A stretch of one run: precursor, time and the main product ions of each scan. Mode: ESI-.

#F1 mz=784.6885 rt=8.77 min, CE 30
202.0788 999
203.0862 496
202.1020 48

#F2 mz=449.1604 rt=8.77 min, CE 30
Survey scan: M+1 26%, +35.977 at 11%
202.0788 999
203.0862 559
202.0553 59
202.1018 56

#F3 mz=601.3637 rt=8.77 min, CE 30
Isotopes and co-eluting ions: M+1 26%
202.0788 999
203.0860 483
601.3625 203
202.0551 48

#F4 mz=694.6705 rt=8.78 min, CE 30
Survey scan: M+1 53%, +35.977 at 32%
202.0788 999
203.0861 493

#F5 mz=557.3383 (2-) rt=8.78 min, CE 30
202.0788 999
203.0866 493
557.3380 222

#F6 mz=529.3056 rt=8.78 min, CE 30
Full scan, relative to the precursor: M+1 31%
202.0788 999
203.0860 510
529.3055 149
201.0707 58
202.1019 54

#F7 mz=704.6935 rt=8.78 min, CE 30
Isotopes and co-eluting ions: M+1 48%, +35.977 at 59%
202.0788 999
203.0854 603
420.4231 74
202.1016 66
277.8723 48
201.0729 40

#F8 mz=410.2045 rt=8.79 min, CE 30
202.0788 999
203.0862 472
61.9883 446
325.1864 191
391.2325 185
119.0171 151
197.0929 80
116.9286 73
290.1125 72
221.0296 63
219.0763 57
143.0833 55
392.8083 55
187.0600 54
326.1885 52
214.1209 51
392.2349 50
231.0752 48
201.0712 47
141.0667 46
200.1039 43
126.0563 41

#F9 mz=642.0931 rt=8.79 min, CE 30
202.0788 999
203.0860 555
94.9972 61

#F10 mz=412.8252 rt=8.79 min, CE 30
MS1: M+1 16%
202.0788 999
203.0867 499
61.9884 283
412.8273 276
394.8105 101
196.9942 56
78.9596 56
314.8737 44

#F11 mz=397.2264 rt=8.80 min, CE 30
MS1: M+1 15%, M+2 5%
61.9883 999
397.2260 939
202.0788 664
203.0861 368
378.8951 90
96.9600 64
378.8364 49
354.8664 49
314.8744 41

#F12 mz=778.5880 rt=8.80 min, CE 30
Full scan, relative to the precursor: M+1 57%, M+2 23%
202.0788 999
203.0862 534
201.0718 45

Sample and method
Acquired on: Thermo Orbitrap Exploris 120
Study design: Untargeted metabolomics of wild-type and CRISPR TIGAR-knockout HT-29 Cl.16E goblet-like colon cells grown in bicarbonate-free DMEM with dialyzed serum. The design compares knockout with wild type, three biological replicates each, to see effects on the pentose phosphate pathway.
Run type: pooled QC
This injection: chromatography: HILIC; ACQUITY UPLC BEH Amide (150 x 2.1 mm, 1.7 μm); material: Tumor cells
Study: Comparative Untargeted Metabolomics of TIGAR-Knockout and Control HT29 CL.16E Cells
